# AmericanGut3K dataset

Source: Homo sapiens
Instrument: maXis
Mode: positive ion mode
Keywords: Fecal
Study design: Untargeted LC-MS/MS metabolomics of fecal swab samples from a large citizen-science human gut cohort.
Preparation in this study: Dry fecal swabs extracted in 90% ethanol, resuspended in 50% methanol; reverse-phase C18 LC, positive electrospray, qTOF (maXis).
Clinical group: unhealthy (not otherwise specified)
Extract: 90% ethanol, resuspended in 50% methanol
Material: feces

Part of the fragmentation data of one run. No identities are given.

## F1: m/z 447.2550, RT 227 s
{89.0626, 29}
{128.0976, 28}
{144.0733, 28}
{148.1207, 32}
{161.0768, 28}
{166.0890, 22}
{201.0582, 23}
{228.0161, 31}
{239.1755, 24}
{252.1528, 24}
{252.9860, 31}
{271.1290, 22}
{284.1740, 22}
{305.1584, 24}
{306.0913, 26}
{322.1529, 25}
{323.3741, 32}
{333.1442, 25}
{344.0903, 32}
{355.9536, 30}
{375.2393, 22}
{385.1032, 47}
{400.1407, 28}
{420.0312, 58}
{429.1851, 23}
{430.3376, 52}
{445.2665, 25}
{447.2563, 999}

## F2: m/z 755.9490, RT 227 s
{89.0572, 324}
{95.0470, 286}
{107.0872, 169}
{119.0913, 138}
{127.0742, 186}
{131.0873, 369}
{133.0856, 999}
{135.0830, 269}
{146.0948, 138}
{149.0944, 241}
{167.0853, 158}
{169.0778, 172}
{177.1128, 300}
{195.1073, 210}
{196.1121, 165}
{221.1393, 255}
{239.1334, 158}
{243.1517, 217}
{289.1644, 141}
{559.2162, 279}
{628.6588, 162}
{634.1600, 152}
{691.5153, 165}
{705.0751, 141}
{745.9743, 214}
{753.4733, 224}
{753.9986, 155}
{755.9475, 617}

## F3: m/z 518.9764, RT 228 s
{89.0596, 931}
{90.0651, 73}
{124.0801, 149}
{131.0699, 86}
{133.0636, 63}
{133.0872, 999}
{134.0880, 54}
{144.0782, 241}
{146.0073, 59}
{155.0994, 229}
{166.0902, 271}
{175.0888, 72}
{177.1129, 553}
{188.1058, 306}
{199.1258, 201}
{210.1165, 173}
{221.1139, 90}
{221.1395, 155}
{232.1315, 154}
{237.1379, 70}
{254.1512, 123}
{265.1489, 69}
{276.1566, 74}
{287.1793, 54}
{337.1976, 85}
{349.1920, 101}
{371.2248, 64}
{516.2798, 68}

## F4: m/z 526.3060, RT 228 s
{80.0547, 231}
{87.0424, 178}
{89.0590, 999}
{102.0689, 324}
{124.0806, 183}
{133.0879, 939}
{155.0983, 186}
{166.0927, 281}
{167.1050, 100}
{175.1016, 128}
{176.0966, 128}
{177.1150, 587}
{188.0963, 143}
{210.1166, 221}
{215.1045, 95}
{219.1086, 95}
{221.1187, 454}
{230.1603, 115}
{232.1328, 264}
{243.1471, 201}
{254.1417, 216}
{301.8514, 100}
{309.1966, 98}
{397.2505, 133}
{463.2665, 133}
{478.9090, 110}
{504.2983, 108}
{510.2210, 110}

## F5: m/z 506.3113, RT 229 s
{80.0561, 240}
{87.0449, 163}
{89.0583, 749}
{102.0660, 445}
{117.0922, 105}
{124.0808, 430}
{133.0858, 999}
{142.0900, 73}
{143.0681, 75}
{146.0933, 218}
{155.1001, 682}
{156.1007, 77}
{164.1064, 73}
{173.0815, 81}
{175.1060, 98}
{177.1135, 321}
{199.1245, 156}
{210.1151, 122}
{230.0052, 88}
{243.1541, 105}
{305.1669, 83}
{312.0579, 107}
{356.2106, 79}
{426.2120, 77}
{486.1996, 79}
{498.1724, 81}
{503.2228, 79}
{503.2896, 101}

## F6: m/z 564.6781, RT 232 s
{80.0540, 218}
{87.0422, 201}
{89.0591, 991}
{95.0842, 57}
{102.0670, 247}
{117.0907, 61}
{124.0810, 270}
{133.0851, 995}
{134.0917, 57}
{144.0719, 58}
{146.0938, 237}
{155.1001, 252}
{161.1190, 68}
{168.1035, 79}
{175.0921, 99}
{177.1129, 999}
{178.1157, 87}
{188.1035, 113}
{199.1249, 432}
{221.1391, 433}
{243.1515, 64}
{254.1511, 90}
{257.8183, 64}
{263.1422, 58}
{265.1585, 83}
{331.2004, 63}
{561.9728, 65}
{562.3082, 63}

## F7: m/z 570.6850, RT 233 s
{87.0455, 210}
{87.0760, 79}
{89.0593, 694}
{102.0683, 120}
{103.0401, 82}
{116.9187, 84}
{117.0524, 107}
{124.0833, 241}
{133.0856, 999}
{144.0773, 161}
{155.1000, 131}
{166.0871, 101}
{177.1142, 462}
{188.1001, 363}
{199.1296, 270}
{206.1860, 95}
{221.1390, 161}
{232.1310, 382}
{249.1466, 82}
{254.1458, 247}
{265.1616, 80}
{283.1690, 86}
{285.8719, 122}
{309.1690, 112}
{437.2331, 110}
{564.6805, 80}
{564.9961, 82}
{568.3009, 99}

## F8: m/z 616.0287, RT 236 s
{80.0555, 209}
{87.0462, 105}
{89.0597, 710}
{95.0509, 93}
{117.0896, 175}
{124.0854, 207}
{133.0829, 594}
{134.0901, 95}
{164.9561, 107}
{166.0911, 381}
{177.1115, 999}
{188.1034, 249}
{199.1259, 213}
{221.1154, 114}
{221.1374, 194}
{222.1414, 99}
{232.1297, 126}
{243.1500, 152}
{245.9371, 173}
{264.9350, 103}
{265.1648, 143}
{288.9322, 173}
{291.9344, 97}
{309.9579, 114}
{366.1619, 95}
{429.9267, 122}
{486.2490, 103}
{614.3571, 194}

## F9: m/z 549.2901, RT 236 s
{83.0891, 63}
{87.0467, 44}
{133.0843, 43}
{134.0602, 44}
{147.0990, 77}
{155.0965, 117}
{182.0746, 44}
{193.1335, 47}
{222.1326, 50}
{239.9378, 44}
{295.6889, 52}
{393.2080, 47}
{394.2233, 54}
{417.7283, 50}
{421.2150, 58}
{461.2635, 52}
{476.1698, 44}
{487.0280, 44}
{491.2915, 88}
{493.6948, 55}
{494.5767, 50}
{502.1598, 49}
{504.2001, 60}
{507.1630, 55}
{522.6193, 47}
{532.2454, 57}
{542.0963, 52}
{549.2906, 999}

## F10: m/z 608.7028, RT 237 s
{81.0321, 166}
{89.0602, 679}
{102.0670, 201}
{103.0368, 131}
{120.0838, 100}
{124.0812, 189}
{133.0856, 999}
{155.1089, 140}
{164.1037, 124}
{164.1198, 89}
{166.0872, 203}
{177.1117, 324}
{180.1021, 621}
{195.0986, 105}
{199.1279, 226}
{212.1374, 124}
{236.1346, 91}
{237.1269, 135}
{243.1484, 159}
{259.1496, 100}
{301.1570, 131}
{303.1686, 348}
{331.2212, 93}
{484.2428, 184}
{507.2836, 119}
{542.2047, 91}
{599.7092, 98}
{605.4684, 107}

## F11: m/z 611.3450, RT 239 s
{89.0613, 309}
{124.0772, 121}
{126.0976, 45}
{133.0874, 105}
{162.0981, 68}
{180.1026, 999}
{181.1030, 240}
{182.0882, 45}
{199.1229, 79}
{205.0802, 75}
{230.1522, 46}
{256.1460, 46}
{257.1299, 45}
{285.1484, 43}
{303.1679, 336}
{304.1656, 108}
{305.1799, 91}
{316.1531, 46}
{331.1646, 46}
{436.2827, 53}
{455.7971, 46}
{475.2001, 51}
{484.2401, 87}
{486.2558, 74}
{540.8147, 61}
{609.3377, 90}
{609.4030, 55}
{611.3480, 81}

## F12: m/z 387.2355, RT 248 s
{84.0791, 48}
{97.0647, 44}
{124.0776, 48}
{137.0942, 45}
{190.0853, 48}
{197.1273, 44}
{201.0498, 181}
{215.1374, 38}
{222.1328, 39}
{231.2089, 28}
{244.1249, 26}
{249.1500, 37}
{256.9466, 25}
{263.9944, 25}
{271.2103, 48}
{290.9337, 41}
{313.0123, 25}
{316.1957, 32}
{328.1293, 44}
{353.2191, 23}
{356.0286, 67}
{362.3262, 73}
{370.6902, 38}
{376.0279, 38}
{385.1406, 34}
{387.2357, 999}

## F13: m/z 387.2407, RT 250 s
{83.0460, 83}
{147.1168, 90}
{149.1291, 77}
{163.1156, 67}
{165.0756, 99}
{166.0780, 195}
{180.1414, 77}
{193.0805, 83}
{199.1528, 74}
{201.0523, 77}
{240.0815, 106}
{251.1057, 70}
{251.1750, 115}
{277.0501, 80}
{286.0788, 64}
{311.9477, 61}
{323.1573, 154}
{335.1243, 58}
{338.1013, 61}
{339.1385, 102}
{350.3654, 102}
{351.2194, 58}
{354.9752, 64}
{369.1272, 86}
{369.2397, 112}
{385.2078, 58}
{385.3102, 70}
{387.2356, 999}

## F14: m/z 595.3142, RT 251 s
{87.0459, 53}
{120.0817, 269}
{133.0877, 98}
{155.1006, 50}
{156.1004, 82}
{161.0662, 54}
{196.1414, 52}
{199.1313, 84}
{202.1260, 106}
{219.1111, 61}
{248.1291, 195}
{265.1526, 89}
{266.1587, 57}
{267.1687, 53}
{276.0715, 52}
{300.1489, 131}
{343.1676, 64}
{395.1931, 100}
{440.2137, 140}
{441.2296, 78}
{460.2620, 61}
{467.2485, 80}
{469.2523, 66}
{550.7679, 53}
{592.3166, 206}
{593.2716, 64}
{593.3352, 134}
{595.3150, 999}

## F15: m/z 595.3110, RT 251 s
{83.0458, 56}
{89.0529, 99}
{104.0632, 58}
{120.0797, 198}
{121.0594, 53}
{121.0882, 71}
{128.1063, 163}
{133.0855, 99}
{144.0778, 81}
{155.0986, 56}
{189.0944, 78}
{202.1210, 61}
{248.1310, 129}
{249.1308, 64}
{253.1441, 55}
{265.1588, 61}
{285.1822, 59}
{305.2193, 59}
{330.1509, 77}
{344.1679, 65}
{395.1899, 135}
{399.1681, 67}
{414.2487, 69}
{440.2180, 285}
{467.2194, 75}
{496.9579, 58}
{592.3168, 278}
{595.3173, 999}

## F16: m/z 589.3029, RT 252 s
{87.0426, 153}
{115.8960, 130}
{133.0694, 133}
{154.0694, 112}
{185.1113, 133}
{201.1136, 116}
{238.1116, 116}
{299.1398, 508}
{300.1487, 153}
{333.1886, 218}
{344.1707, 140}
{346.1923, 494}
{348.2076, 351}
{360.2083, 133}
{393.0487, 126}
{406.2166, 225}
{408.7503, 123}
{436.8152, 126}
{449.2245, 112}
{454.1810, 123}
{456.1912, 153}
{464.2193, 314}
{465.2230, 815}
{466.2360, 784}
{467.2349, 208}
{560.5842, 126}
{587.3192, 116}
{589.3058, 999}

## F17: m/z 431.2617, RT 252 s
{89.0601, 80}
{101.0597, 51}
{125.0933, 76}
{130.9126, 66}
{154.0794, 41}
{169.1186, 66}
{188.1550, 68}
{191.1415, 55}
{203.0055, 51}
{203.0967, 51}
{213.1015, 66}
{238.1033, 47}
{244.1001, 58}
{249.1915, 43}
{257.1564, 51}
{276.1461, 39}
{277.1036, 45}
{323.1122, 47}
{326.8740, 64}
{336.1931, 43}
{345.0743, 39}
{365.1748, 62}
{390.0283, 49}
{414.1861, 51}
{418.0601, 101}
{429.1192, 35}
{429.2115, 43}
{431.2642, 999}

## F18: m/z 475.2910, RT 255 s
{93.0719, 82}
{99.0757, 92}
{133.0649, 86}
{133.0860, 129}
{191.1853, 76}
{204.9459, 82}
{209.0909, 73}
{229.1100, 73}
{235.0821, 79}
{249.1046, 152}
{250.1568, 99}
{278.1097, 76}
{281.1152, 89}
{285.7950, 73}
{286.1160, 105}
{295.1992, 79}
{335.2235, 86}
{372.1537, 89}
{391.1613, 92}
{400.1142, 92}
{417.2440, 96}
{421.9574, 79}
{431.1640, 79}
{466.2394, 73}
{466.7261, 96}
{467.2430, 92}
{473.2599, 135}
{475.2849, 999}

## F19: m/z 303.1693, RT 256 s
{83.0848, 101}
{98.0938, 85}
{113.0551, 82}
{123.0794, 157}
{124.0746, 72}
{148.0519, 108}
{165.0922, 108}
{166.0798, 62}
{185.0688, 111}
{186.0745, 65}
{194.1380, 91}
{197.1426, 91}
{214.1185, 131}
{215.1173, 379}
{215.1536, 111}
{216.1261, 98}
{219.1243, 75}
{228.1204, 131}
{243.0883, 91}
{243.1519, 464}
{245.1281, 72}
{267.1951, 85}
{282.8426, 95}
{283.2304, 91}
{284.1474, 131}
{285.1835, 88}
{301.1590, 72}
{303.1729, 999}

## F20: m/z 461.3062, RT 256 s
{90.9779, 60}
{147.1202, 92}
{166.0506, 123}
{177.1516, 109}
{178.1179, 60}
{221.1362, 115}
{229.1261, 60}
{230.1359, 63}
{247.1537, 86}
{255.1767, 63}
{279.0915, 60}
{289.1796, 60}
{291.1450, 60}
{303.1220, 118}
{312.1807, 92}
{342.1492, 83}
{349.6816, 80}
{383.1500, 66}
{392.0370, 126}
{405.2332, 69}
{414.1170, 89}
{415.2020, 66}
{417.1194, 75}
{432.9751, 63}
{443.3119, 77}
{458.2079, 75}
{459.2543, 95}
{461.3050, 999}

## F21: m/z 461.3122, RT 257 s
{79.0540, 103}
{86.0985, 122}
{99.9824, 97}
{115.0716, 77}
{133.0807, 87}
{135.1113, 81}
{149.1288, 71}
{165.0694, 71}
{182.0420, 71}
{202.0455, 110}
{204.1453, 71}
{211.0942, 77}
{226.1244, 71}
{236.1722, 126}
{254.1580, 74}
{261.1249, 84}
{264.0521, 71}
{297.0437, 100}
{309.1270, 90}
{315.1736, 71}
{371.2458, 84}
{396.9183, 122}
{399.1465, 64}
{415.0777, 87}
{437.1830, 68}
{442.2823, 68}
{445.2443, 100}
{461.3074, 999}

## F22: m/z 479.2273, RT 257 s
{87.0427, 61}
{98.0970, 46}
{116.0611, 70}
{133.0860, 46}
{166.0843, 44}
{177.1248, 49}
{186.1152, 65}
{216.1006, 44}
{264.1293, 49}
{280.1829, 54}
{305.1351, 48}
{325.0144, 48}
{338.9659, 54}
{389.2004, 48}
{391.3201, 61}
{408.1276, 53}
{413.1351, 70}
{420.2497, 53}
{432.1411, 53}
{435.2896, 63}
{446.3123, 54}
{455.2027, 44}
{456.5298, 54}
{459.2843, 133}
{462.2847, 48}
{463.2866, 56}
{477.2890, 51}
{479.2267, 999}

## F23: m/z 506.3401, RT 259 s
{79.0540, 397}
{81.0657, 385}
{89.0570, 529}
{113.0542, 397}
{128.1105, 325}
{133.0810, 614}
{135.1154, 999}
{157.1050, 349}
{173.1010, 301}
{177.0925, 289}
{179.0835, 373}
{198.1509, 349}
{245.1515, 397}
{251.0279, 313}
{277.2160, 421}
{287.2701, 397}
{290.2115, 289}
{304.9882, 301}
{314.8111, 349}
{328.0964, 301}
{355.1876, 325}
{365.2433, 337}
{371.1424, 518}
{404.2205, 313}
{412.2239, 481}
{461.1807, 373}
{461.2784, 313}
{504.3290, 337}

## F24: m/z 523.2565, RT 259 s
{105.0730, 123}
{109.0663, 94}
{131.0894, 100}
{140.0719, 152}
{144.0749, 120}
{155.0143, 94}
{156.0406, 73}
{161.0630, 88}
{161.1149, 97}
{165.1018, 91}
{197.7705, 108}
{199.1525, 82}
{220.1176, 76}
{265.1649, 82}
{282.1578, 100}
{304.9842, 73}
{317.0153, 94}
{335.1347, 70}
{364.1525, 82}
{367.2032, 91}
{421.2001, 88}
{425.2482, 108}
{479.1807, 91}
{486.2758, 105}
{494.2543, 88}
{504.3506, 70}
{507.2441, 105}
{523.2505, 999}

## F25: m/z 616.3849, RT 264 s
{89.0600, 534}
{133.0857, 264}
{199.1322, 230}
{204.9825, 247}
{212.9206, 442}
{221.1398, 264}
{227.9294, 270}
{243.9401, 362}
{245.9385, 999}
{246.9230, 844}
{247.9292, 385}
{248.9166, 763}
{267.9388, 500}
{269.9354, 344}
{274.9321, 362}
{287.9447, 413}
{289.9484, 356}
{290.9236, 425}
{309.9545, 626}
{329.9599, 299}
{331.9543, 253}
{391.9810, 419}
{393.9757, 253}
{413.9805, 402}
{475.9955, 379}
{540.0085, 844}
{614.3521, 253}
{616.3868, 276}

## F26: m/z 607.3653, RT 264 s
{89.0444, 82}
{122.0687, 87}
{125.0983, 90}
{163.0596, 93}
{173.0820, 84}
{173.1277, 90}
{190.1274, 136}
{193.0519, 87}
{198.1308, 125}
{199.1250, 87}
{200.1385, 82}
{209.0896, 87}
{212.0910, 139}
{221.1539, 142}
{227.1418, 95}
{237.2210, 90}
{258.0627, 98}
{355.0956, 133}
{369.2167, 98}
{505.7001, 82}
{549.3630, 122}
{551.3668, 114}
{555.5689, 120}
{561.1232, 84}
{590.3311, 90}
{605.0900, 103}
{605.3469, 103}
{607.3660, 999}

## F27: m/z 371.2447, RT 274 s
{95.0850, 58}
{136.0516, 75}
{146.1015, 71}
{152.9568, 104}
{156.9673, 71}
{157.0623, 58}
{179.0011, 62}
{181.0339, 81}
{184.1093, 68}
{229.0937, 91}
{243.1491, 58}
{251.1740, 78}
{253.2001, 52}
{269.0116, 81}
{277.2169, 75}
{329.1714, 75}
{338.1965, 84}
{339.0705, 126}
{353.7059, 120}
{369.1679, 68}
{369.2307, 81}
{371.2430, 999}

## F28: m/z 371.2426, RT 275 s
{131.0796, 67}
{148.0708, 85}
{157.0899, 56}
{165.9408, 65}
{167.1222, 65}
{205.1570, 48}
{212.1577, 59}
{217.1181, 70}
{229.0547, 48}
{230.1706, 63}
{257.0346, 61}
{294.9403, 67}
{296.9908, 89}
{302.1331, 59}
{303.1054, 50}
{326.8412, 80}
{333.0295, 52}
{334.9749, 76}
{337.1820, 56}
{339.1433, 63}
{344.2189, 70}
{348.0051, 56}
{349.3682, 82}
{350.9414, 50}
{358.0076, 70}
{360.0103, 65}
{369.2031, 96}
{371.2418, 999}

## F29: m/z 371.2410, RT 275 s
{145.0827, 33}
{157.1188, 35}
{183.9542, 31}
{191.1073, 54}
{192.8964, 31}
{206.0993, 43}
{261.2186, 46}
{274.9991, 39}
{279.9277, 63}
{283.1264, 68}
{330.1057, 33}
{333.2116, 33}
{341.0970, 54}
{347.0924, 31}
{348.0015, 35}
{354.1883, 54}
{360.0193, 41}
{361.0322, 48}
{369.1685, 52}
{371.2376, 999}

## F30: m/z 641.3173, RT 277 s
{133.0871, 162}
{149.0969, 108}
{195.1130, 149}
{202.1180, 169}
{213.1371, 105}
{301.1577, 321}
{302.6870, 165}
{314.1445, 108}
{319.1421, 108}
{337.1498, 115}
{341.2143, 122}
{342.1982, 115}
{353.1478, 122}
{371.1632, 149}
{372.1583, 108}
{401.1771, 300}
{429.1754, 520}
{430.1668, 135}
{431.1899, 189}
{453.9493, 115}
{491.2548, 108}
{516.2372, 999}
{517.2386, 287}
{523.2719, 122}
{535.5821, 138}
{585.3363, 105}
{639.3079, 196}
{641.3217, 800}

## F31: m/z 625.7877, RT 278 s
{212.9160, 42}
{243.9401, 81}
{245.9382, 145}
{246.9206, 59}
{247.9320, 94}
{267.9393, 43}
{269.9359, 55}
{274.9309, 44}
{285.9469, 37}
{287.9487, 77}
{289.9424, 68}
{331.9519, 53}
{343.1703, 41}
{344.1731, 41}
{373.9686, 38}
{393.9708, 77}
{413.9752, 65}
{415.9800, 37}
{455.9908, 47}
{475.9937, 84}
{477.9925, 62}
{478.9992, 35}
{540.0071, 120}
{541.0140, 37}
{593.3396, 48}
{622.0293, 999}
{623.0313, 737}
{624.0363, 107}

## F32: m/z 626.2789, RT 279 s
{228.9124, 23}
{243.9450, 22}
{245.9368, 47}
{246.9187, 22}
{247.9305, 26}
{254.9286, 22}
{265.9475, 23}
{270.9405, 28}
{331.9205, 23}
{332.9515, 34}
{336.9469, 25}
{343.1659, 42}
{344.1770, 101}
{349.9571, 21}
{351.9602, 23}
{393.9768, 40}
{394.9835, 25}
{414.9786, 32}
{415.9657, 24}
{456.9933, 24}
{468.2643, 29}
{530.1578, 36}
{541.0115, 66}
{542.0140, 31}
{593.3377, 83}
{622.0314, 62}
{623.0306, 999}
{624.0362, 201}

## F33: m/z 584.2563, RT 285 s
{125.0622, 291}
{133.1068, 349}
{142.9394, 281}
{191.0721, 272}
{195.1368, 272}
{197.1051, 572}
{214.1107, 378}
{223.0811, 272}
{239.1197, 272}
{240.1221, 349}
{242.1150, 272}
{252.9711, 310}
{255.1019, 272}
{259.1611, 301}
{297.1219, 882}
{298.1382, 359}
{299.1414, 999}
{300.1423, 698}
{317.1244, 272}
{343.1227, 310}
{346.1802, 281}
{461.1812, 281}
{469.2554, 330}
{522.6909, 436}
{545.3289, 349}
{550.4995, 281}
{581.3079, 495}
{582.3351, 669}

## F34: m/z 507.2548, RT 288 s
{80.0522, 55}
{117.0892, 51}
{131.0835, 60}
{132.1037, 60}
{153.0671, 41}
{159.1162, 46}
{173.1300, 46}
{175.0465, 48}
{195.1386, 55}
{199.1273, 43}
{210.1153, 43}
{245.9850, 56}
{249.1195, 56}
{256.1031, 53}
{263.9019, 53}
{300.1898, 40}
{339.0509, 41}
{340.0605, 46}
{359.0537, 40}
{440.1708, 53}
{449.2250, 50}
{458.1758, 73}
{491.2914, 48}
{495.4863, 41}
{505.2348, 60}
{505.3413, 96}
{505.5049, 48}
{507.2578, 999}

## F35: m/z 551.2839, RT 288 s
{89.0548, 77}
{103.0420, 55}
{107.0728, 88}
{117.0519, 66}
{133.0869, 60}
{141.1278, 66}
{173.1351, 88}
{174.1226, 68}
{203.1216, 60}
{291.0863, 60}
{294.9489, 82}
{297.1115, 49}
{387.1450, 62}
{408.2798, 49}
{412.2527, 55}
{433.2192, 73}
{441.0898, 82}
{455.1729, 55}
{456.7815, 53}
{469.4342, 82}
{473.1959, 77}
{485.2236, 53}
{493.2701, 77}
{510.2103, 132}
{545.6187, 68}
{548.2719, 62}
{549.1852, 62}
{551.2762, 999}

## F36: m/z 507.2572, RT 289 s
{115.9677, 78}
{122.1012, 75}
{124.1251, 78}
{136.1198, 98}
{141.0510, 95}
{141.0940, 72}
{177.1652, 69}
{183.0976, 101}
{193.0616, 72}
{201.1265, 81}
{205.0391, 95}
{233.1053, 69}
{233.1380, 89}
{240.0175, 101}
{251.1430, 83}
{268.2013, 66}
{286.9327, 83}
{304.1464, 89}
{323.1928, 72}
{370.1725, 83}
{412.2197, 86}
{425.1824, 63}
{451.2365, 81}
{465.1269, 72}
{504.2651, 63}
{505.2712, 112}
{505.3379, 89}
{507.2589, 999}

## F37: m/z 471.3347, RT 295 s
{121.0988, 26}
{124.0824, 29}
{131.0726, 20}
{133.0911, 31}
{149.0616, 20}
{171.1374, 999}
{172.1408, 146}
{173.1388, 22}
{177.1140, 31}
{180.0061, 34}
{181.0701, 23}
{230.2509, 23}
{317.2085, 26}
{325.1487, 20}
{349.2281, 24}
{350.1593, 30}
{391.1522, 41}
{409.1382, 22}
{412.1279, 30}
{413.2505, 27}
{415.1664, 25}
{447.0724, 24}
{451.2905, 27}
{453.3073, 248}
{454.3193, 58}
{469.1743, 28}
{469.2117, 45}
{471.3379, 70}

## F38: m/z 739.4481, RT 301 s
{137.0556, 66}
{171.1391, 179}
{175.1515, 51}
{234.2198, 47}
{251.1608, 65}
{260.1093, 66}
{304.8862, 49}
{310.1469, 47}
{341.2073, 51}
{384.6644, 65}
{403.0510, 68}
{417.0111, 61}
{423.1847, 53}
{444.1959, 47}
{477.0434, 63}
{479.3023, 51}
{501.1686, 49}
{519.3251, 49}
{556.1576, 49}
{562.2552, 66}
{589.3444, 61}
{614.2416, 59}
{615.2828, 87}
{637.3352, 59}
{663.8519, 53}
{692.8795, 49}
{737.6451, 49}
{739.4534, 999}

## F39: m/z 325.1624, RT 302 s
{81.0681, 122}
{98.9873, 106}
{151.1160, 96}
{163.1485, 77}
{245.1293, 116}
{251.1822, 103}
{256.8866, 122}
{279.9891, 84}
{323.1833, 135}
{323.2372, 64}
{325.1663, 999}

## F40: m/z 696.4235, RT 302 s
{149.0969, 716}
{154.8671, 782}
{155.0892, 738}
{168.1081, 565}
{169.1146, 847}
{176.1428, 587}
{177.0954, 651}
{202.1745, 608}
{225.1258, 587}
{250.1624, 543}
{273.1766, 521}
{277.1552, 565}
{321.1902, 587}
{391.1449, 651}
{428.2822, 782}
{447.1871, 543}
{467.1312, 543}
{468.1618, 543}
{478.7654, 716}
{497.2886, 608}
{554.4630, 673}
{576.3589, 608}
{593.2775, 565}
{635.3472, 738}
{636.3799, 543}
{676.3856, 630}
{693.2827, 999}
{693.3830, 587}

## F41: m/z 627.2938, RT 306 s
{81.0704, 59}
{94.0728, 55}
{173.1256, 61}
{178.1119, 74}
{243.9445, 82}
{246.9310, 65}
{250.9088, 57}
{265.1880, 69}
{267.9455, 55}
{270.9390, 72}
{271.1519, 67}
{291.9295, 65}
{297.1413, 67}
{330.9723, 61}
{332.9610, 65}
{407.0744, 53}
{443.7759, 100}
{469.9222, 74}
{525.3157, 67}
{541.9991, 67}
{560.7533, 53}
{607.7214, 65}
{622.6691, 59}
{623.0271, 170}
{624.0339, 999}
{625.0261, 127}
{625.3940, 67}
{627.3002, 219}

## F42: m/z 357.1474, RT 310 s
{93.0011, 51}
{121.0608, 69}
{133.0994, 58}
{136.0066, 42}
{159.0893, 95}
{226.8699, 90}
{267.1175, 90}
{267.1759, 125}
{301.1518, 83}
{303.1190, 92}
{321.2104, 37}
{321.3419, 39}
{331.2007, 65}
{332.1982, 65}
{333.1890, 118}
{355.1407, 62}
{355.2446, 55}
{355.2780, 60}
{357.1482, 999}

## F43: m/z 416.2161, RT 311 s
{87.0501, 11}
{99.0589, 10}
{107.0857, 31}
{111.0500, 10}
{119.0854, 999}
{120.0884, 115}
{129.0525, 36}
{133.0666, 14}
{135.0796, 115}
{136.0820, 10}
{147.0642, 18}
{281.1377, 21}
{409.1415, 12}
{414.1620, 12}
{416.2180, 30}

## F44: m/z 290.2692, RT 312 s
{89.0791, 43}
{91.0531, 43}
{106.0867, 72}
{122.0847, 83}
{124.0875, 42}
{193.1431, 31}
{210.7876, 66}
{227.1156, 45}
{227.2091, 35}
{242.2480, 302}
{243.2481, 95}
{263.1661, 48}
{288.2580, 34}
{288.2887, 42}
{290.2711, 999}

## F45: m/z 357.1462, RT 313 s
{117.0723, 58}
{118.0938, 96}
{121.1037, 81}
{133.0612, 48}
{157.0667, 63}
{211.0775, 81}
{261.1212, 51}
{267.1334, 58}
{280.1975, 53}
{298.3062, 71}
{314.1870, 73}
{327.1749, 61}
{333.1882, 68}
{355.2289, 51}
{355.2551, 53}
{357.1490, 999}

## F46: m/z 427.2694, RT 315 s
{83.0474, 35}
{83.0833, 31}
{99.1181, 27}
{111.1137, 36}
{124.1215, 32}
{129.0887, 32}
{146.1067, 29}
{155.0089, 32}
{173.0211, 32}
{189.1379, 36}
{216.0611, 67}
{254.2485, 202}
{256.2098, 26}
{284.2095, 25}
{285.2426, 999}
{286.0991, 27}
{286.1660, 25}
{286.2439, 289}
{338.7597, 25}
{353.2473, 34}
{365.2146, 65}
{371.2171, 36}
{401.1562, 32}
{404.1892, 50}
{408.2487, 196}
{409.2524, 63}
{425.1833, 44}
{425.2429, 44}

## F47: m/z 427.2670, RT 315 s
{105.0697, 20}
{117.0385, 22}
{117.0682, 20}
{142.0224, 23}
{155.0166, 26}
{161.1307, 25}
{173.0979, 24}
{195.1550, 24}
{211.1993, 37}
{216.0627, 65}
{254.2500, 111}
{255.2561, 32}
{259.1379, 27}
{263.1576, 23}
{284.2949, 20}
{285.2419, 999}
{286.2458, 270}
{287.2472, 23}
{357.1595, 31}
{365.2138, 85}
{376.1509, 22}
{383.2264, 36}
{408.2504, 174}
{409.2614, 37}
{409.3072, 28}
{425.2016, 35}
{425.2698, 21}
{427.2607, 90}

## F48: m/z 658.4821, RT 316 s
{108.0696, 100}
{115.0813, 129}
{117.0664, 103}
{117.0922, 999}
{118.0949, 106}
{131.0817, 100}
{137.0977, 120}
{149.0958, 103}
{171.1476, 93}
{173.0945, 136}
{173.1209, 96}
{175.1358, 133}
{183.1385, 110}
{206.7741, 133}
{216.0119, 93}
{221.1157, 126}
{233.1752, 156}
{271.1589, 100}
{317.0629, 96}
{349.2644, 209}
{355.1910, 86}
{398.2367, 123}
{444.1276, 96}
{465.2751, 96}
{593.6228, 143}
{655.2676, 116}
{655.3331, 226}
{656.3144, 163}

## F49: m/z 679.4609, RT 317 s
{86.0927, 11}
{120.0788, 10}
{159.0227, 12}
{159.1116, 12}
{211.1418, 14}
{251.0719, 14}
{335.1532, 12}
{335.2961, 13}
{337.2354, 13}
{342.4128, 13}
{349.2007, 16}
{357.1481, 25}
{371.1859, 13}
{415.2546, 15}
{423.1775, 12}
{441.7215, 13}
{460.2344, 13}
{466.9109, 12}
{469.1902, 13}
{527.3259, 17}
{616.1887, 11}
{624.2972, 11}
{648.3964, 13}
{663.4476, 11}
{675.0227, 13}
{677.2426, 13}
{677.2872, 11}
{679.4619, 999}

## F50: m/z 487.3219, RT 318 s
{109.1046, 125}
{151.1447, 74}
{155.0101, 138}
{159.0610, 85}
{177.0943, 93}
{187.1503, 74}
{199.0257, 98}
{213.0654, 80}
{221.1563, 82}
{247.1622, 103}
{249.0950, 74}
{299.2612, 103}
{301.0115, 74}
{375.0095, 85}
{386.1392, 74}
{404.1454, 74}
{408.1350, 127}
{419.1769, 122}
{423.1726, 119}
{425.2786, 90}
{426.1355, 199}
{436.1730, 90}
{442.1871, 90}
{444.1483, 278}
{464.1358, 82}
{484.2614, 138}
{485.3329, 95}
{487.3264, 999}

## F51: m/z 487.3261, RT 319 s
{81.0706, 63}
{133.0656, 65}
{133.0837, 67}
{158.1041, 65}
{165.1239, 59}
{178.8756, 70}
{185.1325, 65}
{247.1697, 129}
{307.1985, 78}
{313.2473, 65}
{322.0864, 80}
{325.6513, 67}
{381.1019, 65}
{401.1227, 65}
{413.2479, 82}
{419.1840, 164}
{421.1354, 78}
{423.1680, 93}
{427.1020, 76}
{437.1858, 76}
{442.1993, 78}
{444.1515, 78}
{445.0975, 95}
{445.1469, 72}
{447.0697, 61}
{450.0066, 82}
{485.2467, 91}
{487.3265, 999}
